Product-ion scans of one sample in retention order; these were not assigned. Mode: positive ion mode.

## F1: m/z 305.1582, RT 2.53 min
<mass>305.1579</mass>
<intensity>100.0</intensity>

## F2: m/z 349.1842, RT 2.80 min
<mass>349.1841</mass>
<intensity>100.0</intensity>

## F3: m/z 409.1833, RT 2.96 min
<mass>393.2106</mass>
<intensity>100.0</intensity>

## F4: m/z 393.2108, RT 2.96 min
<mass>393.2106 393.3923</mass>
<intensity>100.0 1.7</intensity>

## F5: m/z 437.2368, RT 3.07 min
<mass>437.1936 437.2367 437.4282</mass>
<intensity>1.6 100.0 2.2</intensity>

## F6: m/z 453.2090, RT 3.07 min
<mass>437.2367</mass>
<intensity>100.0</intensity>

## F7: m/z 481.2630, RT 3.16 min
<mass>481.2633 481.3934 481.4635 481.6782</mass>
<intensity>100.0 0.5 2.1 0.7</intensity>

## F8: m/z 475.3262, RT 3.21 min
<mass>322.2489 435.3335 453.3439 475.3263</mass>
<intensity>1.9 1.6 2.1 100.0</intensity>

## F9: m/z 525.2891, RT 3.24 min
<mass>525.2418 525.2893 525.4992 525.6383 525.7228</mass>
<intensity>0.8 100.0 2.1 0.7 0.6</intensity>

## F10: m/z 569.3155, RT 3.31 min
<mass>569.3157 569.5345 569.6794</mass>
<intensity>100.0 1.6 0.6</intensity>

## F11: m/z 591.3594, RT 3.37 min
<mass>322.2503 341.2449 548.4180 566.4295 588.4092</mass>
<intensity>25.2 6.4 76.9 100.0 17.7</intensity>

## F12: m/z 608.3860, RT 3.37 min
<mass>322.2503 341.2449 548.4180 566.4295 588.4092 604.3802</mass>
<intensity>25.2 6.4 76.9 100.0 17.7 12.8</intensity>

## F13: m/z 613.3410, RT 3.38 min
<mass>322.2503 435.3342 548.4180 566.4295 588.4108 613.3418</mass>
<intensity>2.7 3.8 8.3 10.8 86.3 100.0</intensity>

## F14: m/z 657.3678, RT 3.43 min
<mass>657.3678</mass>
<intensity>100.0</intensity>

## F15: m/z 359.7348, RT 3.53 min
<mass>247.1130 265.1245 342.1855</mass>
<intensity>100.0 98.5 93.4</intensity>

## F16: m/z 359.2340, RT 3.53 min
<mass>247.1130 265.1245 342.1855</mass>
<intensity>100.0 98.5 93.4</intensity>

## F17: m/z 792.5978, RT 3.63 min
<mass>322.2505 435.3355 548.4214 661.5037 679.5163 774.5873 792.5979</mass>
<intensity>1.5 1.4 2.6 6.4 3.2 30.2 100.0</intensity>

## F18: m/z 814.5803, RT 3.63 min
<mass>661.5037 774.5873 792.5979 814.5805</mass>
<intensity>1.2 5.5 18.1 100.0</intensity>

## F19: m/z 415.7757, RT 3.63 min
<mass>228.1582 237.1450 247.1140 264.1395 265.1239 284.6838 293.6854 342.1860 350.2283 359.2125 360.1981 376.1669 377.2222 378.2090 406.7702 407.2741 415.7760</mass>
<intensity>59.6 72.2 44.0 31.7 98.7 69.6 58.8 44.0 25.0 26.6 100.0 25.4 33.1 75.3 35.8 22.6 90.7</intensity>

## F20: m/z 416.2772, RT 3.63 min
<mass>228.1582 237.1450 247.1140 264.1395 265.1239 284.6838 293.6854 342.1860 350.2283 359.2125 360.1981 376.1669 377.2222 378.2090 406.7702 407.2741 416.2774</mass>
<intensity>59.6 72.2 44.0 31.7 98.7 69.6 58.8 44.0 25.0 26.6 100.0 25.4 33.1 75.3 35.8 22.6 37.5</intensity>

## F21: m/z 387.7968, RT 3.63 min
<mass>96.0808 113.1083 114.0923 208.1814 209.1659 226.1929 227.1761 228.1602 265.1239 321.2654 322.2504 339.2772 340.2623 341.2448 344.2222 360.1981 362.2396 378.2090</mass>
<intensity>16.1 9.2 75.1 9.4 100.0 17.3 29.2 34.7 15.1 13.7 54.7 15.3 17.8 13.2 7.5 15.3 10.4 11.5</intensity>

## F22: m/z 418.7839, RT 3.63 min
<mass>96.0808 113.1083 114.0923 208.1814 209.1659 226.1929 227.1761 228.1602 228.1841 251.1319 321.2654 322.2504 339.2772 340.2623 341.2448 344.2222 362.2396 418.7841</mass>
<intensity>16.1 9.2 75.1 9.4 100.0 17.3 29.2 34.7 6.2 5.5 13.7 54.7 15.3 17.8 13.2 7.5 10.4 4.9</intensity>

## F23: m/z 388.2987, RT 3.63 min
<mass>96.0808 113.1083 114.0923 208.1814 209.1659 226.1929 227.1761 228.1602 265.1239 321.2654 322.2504 339.2772 340.2623 341.2448 344.2222 360.1981 362.2396 378.2090</mass>
<intensity>16.1 9.2 75.1 9.4 100.0 17.3 29.2 34.7 15.1 13.7 54.7 15.3 17.8 13.2 7.5 15.3 10.4 11.5</intensity>

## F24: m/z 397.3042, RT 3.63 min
<mass>96.0808 113.1083 114.0923 209.1659 226.1929 227.1761 228.1602 265.1239 321.2654 322.2504 339.2772 340.2623 341.2448 342.1860 344.2222 360.1981 362.2396 378.2090</mass>
<intensity>16.1 9.2 75.1 100.0 17.3 29.2 34.7 15.1 13.7 54.7 15.3 17.8 13.2 6.7 7.5 15.3 10.4 11.5</intensity>

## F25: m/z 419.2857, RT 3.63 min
<mass>96.0808 113.1083 114.0923 208.1814 209.1659 226.1929 227.1761 228.1602 228.1841 251.1319 321.2654 322.2504 339.2772 340.2623 341.2448 344.2222 362.2396</mass>
<intensity>16.1 9.2 75.1 9.4 100.0 17.3 29.2 34.7 6.2 5.5 13.7 54.7 15.3 17.8 13.2 7.5 10.4</intensity>

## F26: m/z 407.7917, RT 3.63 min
<mass>96.0808 113.1083 114.0923 209.1659 226.1929 227.1761 228.1582 228.1602 237.1450 265.1239 321.2654 322.2504 339.2772 340.2623 341.2448 360.1981 362.2396 378.2090</mass>
<intensity>16.1 9.2 75.1 100.0 17.3 29.2 9.1 34.7 11.1 15.1 13.7 54.7 15.3 17.8 13.2 15.3 10.4 11.5</intensity>

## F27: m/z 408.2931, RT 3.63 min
<mass>96.0808 113.1083 114.0923 209.1659 226.1929 227.1761 228.1602 237.1450 265.1239 321.2654 322.2504 339.2772 340.2623 341.2448 344.2222 360.1981 362.2396 378.2090</mass>
<intensity>16.1 9.2 75.1 100.0 17.3 29.2 34.7 11.1 15.1 13.7 54.7 15.3 17.8 13.2 7.5 15.3 10.4 11.5</intensity>

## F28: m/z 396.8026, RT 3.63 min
<mass>96.0808 113.1083 114.0923 209.1659 226.1929 227.1761 228.1602 265.1239 321.2654 322.2504 339.2772 340.2623 341.2448 342.1860 344.2222 360.1981 362.2396 378.2090</mass>
<intensity>16.1 9.2 75.1 100.0 17.3 29.2 34.7 15.1 13.7 54.7 15.3 17.8 13.2 6.7 7.5 15.3 10.4 11.5</intensity>

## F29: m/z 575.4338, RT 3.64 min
<mass>209.1658 228.1602 322.2506 341.2447 419.2844 453.3477 464.8274 529.8818 565.4435 566.4321</mass>
<intensity>60.9 98.9 100.0 44.9 64.9 48.0 52.1 46.4 36.1 62.1</intensity>

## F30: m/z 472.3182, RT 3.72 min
<mass>293.6886 294.1867 360.1969 378.2074 454.3333 463.3115 464.8346 472.3189</mass>
<intensity>20.8 8.9 9.2 17.3 7.9 19.2 8.8 100.0</intensity>

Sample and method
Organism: Bacillus
Mass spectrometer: Waters Vion IMS QTof
Extract: ethyl acetate
Material: fermentation broth supernatant
Strain: Bacillus phylogenetic group B2
Sample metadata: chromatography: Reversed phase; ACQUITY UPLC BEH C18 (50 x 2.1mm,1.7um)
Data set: Metabolomics and Molecular Networking-Guided Screening of Bacillus-Derived Bioactive Compounds Against a Highly Lethal Vibrio Species
Accession: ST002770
